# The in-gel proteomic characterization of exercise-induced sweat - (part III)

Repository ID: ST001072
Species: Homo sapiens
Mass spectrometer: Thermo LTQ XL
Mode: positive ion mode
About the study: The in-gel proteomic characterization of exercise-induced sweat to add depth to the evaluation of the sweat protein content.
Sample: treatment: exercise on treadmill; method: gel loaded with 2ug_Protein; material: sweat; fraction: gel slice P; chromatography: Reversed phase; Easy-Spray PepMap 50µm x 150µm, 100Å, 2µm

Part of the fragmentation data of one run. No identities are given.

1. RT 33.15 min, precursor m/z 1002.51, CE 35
643.37; 220
703.57; 462
740.37; 236
757.32; 266
821.48; 341
838.41; 377
839.35; 277
856.44; 1000
984.60; 784
985.72; 496

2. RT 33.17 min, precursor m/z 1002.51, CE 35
643.45; 218
703.58; 514
740.44; 205
757.41; 257
821.44; 278
838.52; 325
839.48; 282
856.51; 1000
984.54; 794
985.56; 420

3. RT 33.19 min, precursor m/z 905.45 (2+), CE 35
703.48; 825
798.64; 770
808.50; 788
883.49; 550
887.72; 498
1002.64; 499
1024.66; 881
1107.70; 1000
1252.76; 552
1450.88; 557

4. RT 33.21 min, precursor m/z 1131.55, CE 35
494.33; 22
607.26; 37
703.53; 68
905.51; 49
967.56; 105
968.56; 21
985.56; 23
1002.61; 126
1095.64; 47
1113.59; 1000

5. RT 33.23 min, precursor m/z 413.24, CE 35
183.20; 267
185.02; 515
201.11; 176
229.16; 685
282.03; 186
296.26; 169
300.04; 880
314.16; 214
385.15; 1000
395.09; 425

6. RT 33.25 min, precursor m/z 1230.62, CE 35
703.46; 187
856.51; 200
984.57; 104
985.60; 155
1002.56; 1000
1066.56; 96
1067.65; 99
1084.52; 207
1212.76; 191
1213.69; 113

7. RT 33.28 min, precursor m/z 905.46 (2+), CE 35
703.47; 678
798.56; 531
808.53; 656
887.89; 540
1024.58; 910
1107.64; 1000
1153.65; 448
1252.75; 462
1450.89; 466
1663.94; 454

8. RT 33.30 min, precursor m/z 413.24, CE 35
183.05; 396
185.13; 610
229.10; 992
282.09; 383
296.18; 409
300.25; 992
314.09; 345
367.17; 328
385.35; 1000
395.17; 935

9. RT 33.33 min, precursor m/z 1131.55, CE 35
494.24; 21
607.25; 39
703.47; 67
905.54; 49
967.52; 105
968.58; 31
985.65; 25
1002.61; 128
1095.67; 46
1113.67; 1000

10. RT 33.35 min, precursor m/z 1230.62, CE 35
703.42; 175
856.43; 242
967.72; 82
984.57; 86
985.57; 129
1002.57; 1000
1067.51; 93
1084.54; 188
1212.76; 187
1213.69; 102

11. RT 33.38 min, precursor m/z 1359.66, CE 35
703.40; 80
856.52; 28
985.48; 23
1002.60; 138
1131.61; 23
1195.63; 66
1213.73; 23
1323.69; 48
1324.69; 24
1341.69; 1000

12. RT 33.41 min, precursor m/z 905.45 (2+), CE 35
703.52; 798
798.66; 814
808.51; 750
883.78; 633
887.51; 474
1002.65; 472
1024.70; 1000
1107.77; 848
1252.71; 514
1450.90; 516

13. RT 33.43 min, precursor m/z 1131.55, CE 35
494.26; 22
607.24; 40
703.53; 65
905.49; 44
967.55; 101
968.56; 22
985.58; 29
1002.59; 135
1095.76; 41
1113.59; 1000

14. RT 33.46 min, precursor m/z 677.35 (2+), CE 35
564.20; 750
575.76; 1000
579.24; 299
610.14; 324
619.53; 297
658.51; 357
659.58; 625
668.36; 432
922.52; 330
1035.68; 292

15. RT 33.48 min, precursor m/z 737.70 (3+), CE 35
403.33; 893
663.45; 824
710.89; 802
726.42; 1000
791.52; 768
896.49; 786
905.06; 948
997.84; 879
1033.02; 752
1033.74; 928

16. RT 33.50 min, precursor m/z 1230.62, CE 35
703.63; 187
856.44; 224
967.49; 102
984.59; 137
985.55; 133
1002.62; 1000
1066.55; 105
1084.59; 216
1212.69; 202
1213.64; 117

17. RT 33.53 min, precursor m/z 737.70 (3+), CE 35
403.32; 488
663.47; 466
711.14; 669
726.46; 528
766.56; 430
791.57; 435
896.86; 445
905.22; 821
997.84; 508
1033.36; 1000

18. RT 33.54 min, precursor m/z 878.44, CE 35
551.31; 108
664.50; 96
761.48; 143
765.41; 578
779.46; 129
833.55; 149
843.49; 177
850.51; 620
860.57; 828
861.50; 1000

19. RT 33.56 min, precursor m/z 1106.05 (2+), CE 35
878.51; 620
956.82; 521
991.57; 511
1091.62; 1000
1220.66; 617
1333.82; 935
1334.84; 414
1432.78; 567
1547.83; 783
1548.87; 569

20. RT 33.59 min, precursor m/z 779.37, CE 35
480.25; 175
551.35; 226
664.41; 292
666.49; 381
734.39; 179
744.55; 188
751.54; 337
760.67; 237
761.49; 808
762.47; 1000

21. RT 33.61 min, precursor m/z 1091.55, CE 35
403.24; 221
516.35; 179
840.55; 180
857.57; 279
874.52; 208
911.59; 255
928.48; 385
945.59; 255
1073.52; 333
1074.64; 1000

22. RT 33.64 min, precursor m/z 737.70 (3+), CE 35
403.32; 638
710.89; 647
726.60; 575
766.78; 682
791.54; 524
878.60; 527
896.71; 783
905.21; 1000
1033.00; 564
1033.65; 686

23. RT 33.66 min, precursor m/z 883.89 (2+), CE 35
419.27; 218
662.43; 298
749.51; 1000
862.63; 258
865.95; 354
866.61; 158
1000.53; 453
1018.47; 192
1330.69; 243
1348.55; 200

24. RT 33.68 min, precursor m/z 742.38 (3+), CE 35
417.30; 662
530.44; 620
677.51; 1000
710.90; 795
731.15; 917
766.59; 915
805.57; 780
848.74; 638
878.60; 637
1033.29; 990

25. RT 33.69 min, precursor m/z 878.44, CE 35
551.26; 126
664.55; 105
761.45; 152
765.44; 602
779.46; 141
833.52; 172
843.44; 154
850.58; 637
860.49; 901
861.52; 1000

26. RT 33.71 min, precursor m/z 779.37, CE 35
480.24; 188
534.28; 123
551.27; 260
664.42; 268
666.51; 323
744.45; 177
751.46; 364
760.80; 148
761.50; 746
762.45; 1000

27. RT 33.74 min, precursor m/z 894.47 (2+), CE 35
639.32; 146
750.32; 112
768.41; 282
786.44; 147
787.55; 78
1002.57; 1000
1131.62; 514
1230.67; 269
1359.75; 106
1641.77; 148

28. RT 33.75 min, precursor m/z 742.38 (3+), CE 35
417.33; 508
530.41; 495
677.47; 800
711.17; 1000
731.12; 810
766.41; 494
805.59; 633
878.47; 459
905.20; 552
1033.28; 722

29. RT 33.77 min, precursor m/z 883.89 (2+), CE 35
419.27; 230
662.45; 301
749.45; 1000
862.60; 254
866.26; 513
975.64; 133
1000.49; 494
1018.45; 207
1330.54; 242
1348.64; 188

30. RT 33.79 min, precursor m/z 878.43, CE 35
551.44; 109
761.46; 137
765.50; 488
779.51; 139
833.54; 163
843.52; 166
850.48; 604
859.69; 213
860.68; 1000
861.57; 802

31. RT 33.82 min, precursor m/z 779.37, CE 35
448.39; 137
551.26; 111
634.44; 221
666.35; 116
734.53; 135
742.73; 141
743.59; 156
760.46; 813
761.47; 1000
762.46; 479

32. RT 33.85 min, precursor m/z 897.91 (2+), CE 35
447.35; 196
633.47; 117
690.47; 367
777.47; 1000
880.06; 191
1000.46; 419
1003.66; 126
1018.44; 173
1087.51; 123
1330.60; 150

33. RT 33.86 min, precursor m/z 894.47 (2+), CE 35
639.37; 124
750.43; 130
768.39; 254
786.40; 129
787.52; 71
1002.57; 1000
1131.67; 501
1230.71; 245
1359.77; 93
1641.81; 117

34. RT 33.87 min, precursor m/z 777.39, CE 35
276.17; 102
447.36; 295
586.31; 138
633.45; 343
715.57; 116
733.59; 126
741.53; 159
742.47; 183
759.49; 1000
760.51; 727

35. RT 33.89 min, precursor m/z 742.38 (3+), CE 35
417.41; 379
655.14; 331
677.58; 550
702.30; 339
711.09; 761
724.48; 1000
725.56; 753
730.92; 578
805.68; 442
1120.63; 348

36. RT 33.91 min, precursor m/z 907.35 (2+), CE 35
877.92; 342
878.54; 542
887.07; 662
887.72; 615
890.69; 583
891.81; 1000
894.21; 342
895.04; 405
899.97; 427
900.72; 558

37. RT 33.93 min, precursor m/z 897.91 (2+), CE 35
447.33; 209
633.43; 126
690.47; 352
777.53; 1000
880.25; 250
1000.47; 416
1003.60; 119
1018.47; 161
1087.47; 126
1330.56; 146

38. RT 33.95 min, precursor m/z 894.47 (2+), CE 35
639.34; 140
750.35; 137
768.47; 273
786.43; 163
1002.64; 1000
1003.66; 228
1131.69; 513
1132.79; 143
1230.75; 232
1641.78; 126

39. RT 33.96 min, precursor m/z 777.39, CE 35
276.21; 111
447.30; 285
586.38; 136
633.47; 357
715.51; 153
733.52; 119
741.47; 148
742.49; 190
759.46; 1000
760.50; 734

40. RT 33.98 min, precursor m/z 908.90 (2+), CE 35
878.22; 1000
886.92; 921
887.71; 633
890.75; 697
891.71; 931
894.23; 356
895.26; 672
900.04; 641
900.79; 464
1030.57; 410

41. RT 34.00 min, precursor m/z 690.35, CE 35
276.28; 131
390.41; 114
447.27; 414
628.43; 194
629.50; 111
646.39; 138
654.60; 193
655.48; 764
672.44; 1000
673.50; 751

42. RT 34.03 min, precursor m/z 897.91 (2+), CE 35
447.36; 196
633.48; 129
690.47; 373
777.47; 1000
880.22; 257
1000.45; 420
1018.47; 159
1087.41; 125
1330.62; 157
1348.59; 121

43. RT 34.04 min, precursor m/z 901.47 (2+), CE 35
653.39; 155
764.43; 102
782.46; 271
800.46; 128
882.72; 90
1002.61; 1000
1131.66; 604
1230.71; 293
1373.74; 130
1655.94; 129

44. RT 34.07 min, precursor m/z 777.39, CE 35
447.30; 310
586.31; 160
633.39; 353
715.47; 154
733.58; 140
741.41; 176
742.46; 207
758.80; 120
759.52; 1000
760.46; 761

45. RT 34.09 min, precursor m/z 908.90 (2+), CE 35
877.92; 534
878.75; 468
886.50; 386
887.36; 980
890.68; 686
891.85; 1000
894.92; 443
895.75; 284
900.00; 456
900.61; 329

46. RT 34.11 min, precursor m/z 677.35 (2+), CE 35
417.23; 386
563.77; 597
575.39; 1000
579.44; 384
659.56; 628
660.58; 346
668.55; 412
921.47; 409
989.46; 406
1034.59; 450

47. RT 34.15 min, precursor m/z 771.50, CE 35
359.37; 292
413.14; 903
458.41; 506
481.35; 297
498.33; 352
508.24; 320
512.25; 794
526.29; 1000
580.21; 353
625.36; 518

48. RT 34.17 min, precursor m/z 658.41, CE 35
246.25; 209
300.10; 542
359.27; 212
385.24; 300
399.19; 180
413.10; 821
458.39; 1000
467.11; 344
484.30; 320
512.40; 300

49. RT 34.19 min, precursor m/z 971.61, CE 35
458.43; 125
482.12; 175
496.31; 347
595.20; 1000
613.32; 363
681.55; 124
708.30; 589
726.40; 391
807.63; 178
825.62; 188

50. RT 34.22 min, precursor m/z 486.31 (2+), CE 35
173.10; 199
201.08; 202
246.13; 55
314.08; 79
386.39; 175
587.50; 97
658.47; 520
726.47; 84
771.56; 1000
825.58; 78

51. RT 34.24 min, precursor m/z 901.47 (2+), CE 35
639.30; 132
764.36; 164
782.45; 299
800.45; 148
1002.61; 1000
1003.65; 274
1145.58; 440
1146.71; 132
1244.75; 166
1656.00; 102

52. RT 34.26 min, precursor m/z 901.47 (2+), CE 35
639.41; 99
764.28; 149
782.38; 322
800.38; 121
1002.63; 1000
1131.70; 71
1145.75; 452
1244.77; 180
1373.81; 82
1655.86; 109

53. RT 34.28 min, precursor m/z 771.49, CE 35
359.39; 298
413.21; 842
458.36; 556
481.38; 345
498.44; 396
508.25; 327
512.28; 873
526.31; 1000
580.55; 255
625.49; 521

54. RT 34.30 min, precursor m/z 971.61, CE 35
458.38; 104
482.36; 130
496.18; 355
595.30; 1000
613.28; 400
708.45; 517
712.55; 106
726.53; 395
807.53; 139
825.42; 165

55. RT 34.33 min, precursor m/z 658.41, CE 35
246.26; 221
300.07; 499
359.34; 179
385.21; 245
413.17; 810
458.38; 1000
467.34; 257
484.28; 304
512.45; 329
639.36; 231

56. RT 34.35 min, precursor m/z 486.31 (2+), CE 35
173.13; 192
201.09; 230
314.09; 75
386.28; 214
468.23; 56
587.46; 113
658.60; 542
726.44; 89
771.62; 1000
825.62; 81

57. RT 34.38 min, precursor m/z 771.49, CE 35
359.38; 276
413.18; 871
458.37; 483
481.40; 266
498.35; 399
508.27; 310
512.29; 856
526.26; 1000
580.29; 316
625.46; 531

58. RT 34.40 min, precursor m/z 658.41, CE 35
246.20; 209
300.04; 533
359.30; 222
385.14; 268
412.74; 196
413.35; 682
458.41; 1000
467.24; 254
484.36; 304
512.26; 347

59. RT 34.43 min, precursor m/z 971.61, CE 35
482.19; 177
496.26; 339
594.70; 163
595.33; 1000
613.34; 444
694.46; 176
708.41; 654
712.39; 165
726.49; 434
807.50; 170

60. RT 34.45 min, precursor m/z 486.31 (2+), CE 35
173.15; 189
201.02; 196
269.01; 66
314.08; 99
386.36; 167
587.47; 122
658.50; 593
726.49; 125
771.56; 1000
825.45; 84

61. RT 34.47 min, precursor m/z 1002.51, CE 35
489.27; 221
703.51; 496
740.40; 242
757.36; 309
821.45; 281
838.44; 329
839.55; 293
856.49; 1000
984.57; 743
985.50; 553

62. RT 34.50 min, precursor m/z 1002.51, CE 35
625.37; 225
643.23; 245
703.50; 496
757.38; 244
821.29; 438
838.50; 509
839.57; 359
856.46; 1000
984.63; 931
985.69; 461

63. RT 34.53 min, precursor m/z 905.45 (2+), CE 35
703.55; 141
798.54; 166
808.60; 156
883.72; 185
886.85; 245
887.57; 1000
1024.68; 235
1107.75; 246
1252.71; 121
1450.86; 131

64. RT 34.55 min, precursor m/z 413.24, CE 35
183.09; 218
185.06; 366
229.05; 521
282.35; 129
300.03; 782
314.23; 160
342.16; 136
367.08; 186
385.16; 1000
395.14; 593

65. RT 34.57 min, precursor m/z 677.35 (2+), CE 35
554.82; 228
563.88; 766
575.45; 1000
579.31; 356
609.93; 413
619.11; 536
659.51; 661
668.31; 572
921.59; 375
1034.73; 504

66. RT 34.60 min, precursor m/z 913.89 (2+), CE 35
690.55; 147
777.48; 382
790.97; 149
840.46; 272
849.70; 262
882.76; 511
890.80; 226
891.82; 545
895.81; 1000
896.66; 155

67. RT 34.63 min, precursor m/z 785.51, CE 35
359.30; 235
382.15; 228
427.16; 885
495.28; 400
512.47; 308
526.29; 808
540.26; 1000
594.31; 291
639.39; 497
766.81; 214

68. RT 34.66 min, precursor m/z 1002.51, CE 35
643.41; 219
703.50; 553
740.50; 234
757.40; 324
821.46; 289
838.46; 362
839.47; 302
856.52; 1000
984.58; 870
985.55; 380

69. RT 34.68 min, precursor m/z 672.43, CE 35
215.08; 273
314.15; 561
359.29; 267
382.18; 218
399.31; 347
427.24; 1000
481.43; 333
498.27; 390
526.30; 447
653.91; 286

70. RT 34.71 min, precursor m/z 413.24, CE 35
183.15; 205
185.12; 411
229.20; 492
282.06; 158
299.57; 225
300.23; 636
314.17; 205
367.21; 166
385.20; 1000
395.12; 774

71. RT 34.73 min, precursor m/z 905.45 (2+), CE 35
703.47; 140
798.64; 150
808.46; 135
883.78; 139
886.51; 277
887.37; 1000
1024.59; 175
1107.65; 171
1450.82; 114
1663.93; 105

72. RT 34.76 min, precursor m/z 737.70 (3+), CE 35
403.33; 693
710.90; 734
726.53; 784
766.70; 647
791.52; 500
878.62; 485
904.94; 567
905.60; 599
1032.95; 478
1033.57; 1000

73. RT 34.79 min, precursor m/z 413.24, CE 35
183.15; 256
185.15; 371
201.03; 174
229.11; 521
300.09; 949
314.13; 159
367.13; 170
385.13; 1000
394.35; 159
395.17; 902

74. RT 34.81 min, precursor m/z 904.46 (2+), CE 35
660.49; 333
703.40; 131
798.83; 173
808.55; 141
883.67; 143
886.66; 833
887.51; 1000
1024.64; 165
1107.62; 176
1450.89; 100

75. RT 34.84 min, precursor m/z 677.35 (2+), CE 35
563.84; 819
575.46; 1000
579.43; 272
609.96; 315
618.94; 595
658.60; 274
659.58; 566
668.44; 373
921.58; 402
1034.58; 476

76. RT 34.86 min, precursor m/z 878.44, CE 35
692.45; 99
761.32; 110
765.60; 334
779.43; 137
833.57; 163
843.43; 166
850.58; 526
859.47; 344
860.56; 1000
861.53; 823

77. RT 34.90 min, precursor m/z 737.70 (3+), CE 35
403.24; 514
561.06; 511
663.51; 523
711.20; 691
726.50; 642
840.13; 471
905.32; 806
997.90; 491
1024.83; 569
1033.42; 1000

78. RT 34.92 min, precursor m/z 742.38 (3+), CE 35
417.27; 519
530.42; 611
677.47; 1000
710.79; 928
711.57; 452
731.11; 702
766.50; 639
805.57; 554
878.53; 475
1033.38; 627

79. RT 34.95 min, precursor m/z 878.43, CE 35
551.35; 104
761.41; 135
765.53; 502
833.41; 172
842.61; 114
843.50; 200
850.57; 611
859.48; 305
860.50; 999
861.47; 1000

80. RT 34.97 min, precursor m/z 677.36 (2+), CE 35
563.84; 758
575.52; 1000
579.31; 356
609.92; 325
618.86; 438
659.29; 549
668.44; 455
921.60; 422
989.66; 351
1034.61; 421

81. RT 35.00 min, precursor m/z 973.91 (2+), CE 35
596.32; 701
597.25; 774
615.35; 367
690.42; 585
709.82; 489
710.52; 372
728.50; 477
777.49; 1000
890.67; 336
956.26; 656

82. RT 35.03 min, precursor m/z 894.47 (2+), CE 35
639.35; 138
657.31; 68
750.39; 98
768.47; 244
786.35; 143
1002.60; 1000
1131.56; 504
1230.64; 246
1359.76; 83
1641.76; 145

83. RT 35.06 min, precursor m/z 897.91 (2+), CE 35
447.34; 202
633.43; 124
690.44; 388
777.50; 1000
880.29; 234
1000.46; 427
1003.62; 128
1018.45; 163
1330.62; 140
1348.58; 123

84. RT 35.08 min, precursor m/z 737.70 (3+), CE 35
403.26; 527
663.55; 472
711.18; 899
766.63; 589
791.48; 478
896.50; 601
905.21; 755
997.82; 534
1024.80; 505
1033.51; 1000

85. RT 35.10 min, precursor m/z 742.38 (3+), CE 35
417.33; 502
530.41; 560
677.44; 877
711.16; 1000
730.70; 446
766.49; 528
805.55; 508
878.48; 548
905.32; 553
1033.32; 841

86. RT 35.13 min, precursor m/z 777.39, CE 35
390.38; 87
447.34; 182
586.42; 128
633.50; 265
715.50; 131
733.52; 111
741.42; 173
742.52; 193
759.44; 1000
760.50; 621

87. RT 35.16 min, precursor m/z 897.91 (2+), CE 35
447.30; 229
633.43; 125
690.49; 380
777.52; 1000
778.62; 310
880.01; 141
880.68; 241
1000.50; 428
1018.48; 184
1330.61; 141

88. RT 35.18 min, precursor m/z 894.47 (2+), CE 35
639.34; 143
750.39; 130
768.44; 277
786.37; 138
787.44; 70
1002.62; 1000
1131.65; 507
1230.67; 239
1359.73; 100
1641.81; 143

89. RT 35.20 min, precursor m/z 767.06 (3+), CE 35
605.62; 105
653.19; 143
719.57; 82
755.56; 266
977.51; 212
978.52; 75
1011.90; 79
1060.21; 94
1068.63; 529
1077.39; 1000

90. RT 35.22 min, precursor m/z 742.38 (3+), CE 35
417.36; 662
530.44; 624
677.58; 806
710.85; 1000
731.41; 759
805.55; 881
848.68; 570
878.57; 668
905.33; 725
1033.36; 987

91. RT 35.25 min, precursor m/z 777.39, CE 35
447.32; 229
586.36; 156
633.40; 309
715.43; 157
733.47; 121
741.44; 202
742.41; 193
758.83; 303
759.56; 1000
760.53; 678

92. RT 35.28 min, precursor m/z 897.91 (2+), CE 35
447.30; 201
633.49; 128
690.50; 351
777.48; 1000
880.22; 279
1000.47; 415
1003.67; 124
1018.48; 164
1330.64; 162
1348.59; 118

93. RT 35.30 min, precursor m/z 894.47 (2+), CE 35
639.28; 145
750.32; 124
768.40; 267
786.36; 161
876.52; 97
1002.58; 1000
1131.62; 523
1230.73; 203
1359.72; 95
1641.88; 147

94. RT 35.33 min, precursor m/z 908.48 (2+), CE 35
568.24; 109
667.42; 170
778.41; 107
796.45; 286
814.39; 126
1002.56; 1000
1131.81; 557
1230.87; 320
1387.78; 154
1669.73; 156

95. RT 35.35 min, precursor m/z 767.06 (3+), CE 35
596.64; 134
653.20; 233
748.42; 141
749.40; 411
750.29; 180
755.06; 166
755.70; 381
977.51; 239
1068.83; 431
1077.33; 1000

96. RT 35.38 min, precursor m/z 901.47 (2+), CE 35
782.43; 257
794.60; 145
882.80; 219
883.68; 136
1002.58; 1000
1016.68; 437
1131.66; 260
1145.62; 503
1244.72; 247
1655.84; 162

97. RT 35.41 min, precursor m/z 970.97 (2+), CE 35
840.23; 404
848.73; 597
878.60; 531
896.74; 654
905.27; 1000
950.49; 275
954.21; 254
991.59; 254
1063.54; 324
1120.65; 591

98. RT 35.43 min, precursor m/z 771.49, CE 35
359.37; 338
413.41; 695
458.49; 570
481.27; 348
498.45; 436
508.24; 362
512.30; 976
526.35; 1000
580.41; 340
625.45; 562

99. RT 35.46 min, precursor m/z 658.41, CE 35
246.26; 214
300.09; 505
359.36; 198
385.18; 268
413.16; 827
458.36; 1000
467.35; 209
484.31; 289
512.26; 390
639.37; 421

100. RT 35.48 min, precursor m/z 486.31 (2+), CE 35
173.17; 216
201.22; 158
269.14; 72
314.09; 70
386.28; 199
587.41; 82
658.45; 533
726.35; 118
771.50; 1000
825.48; 81
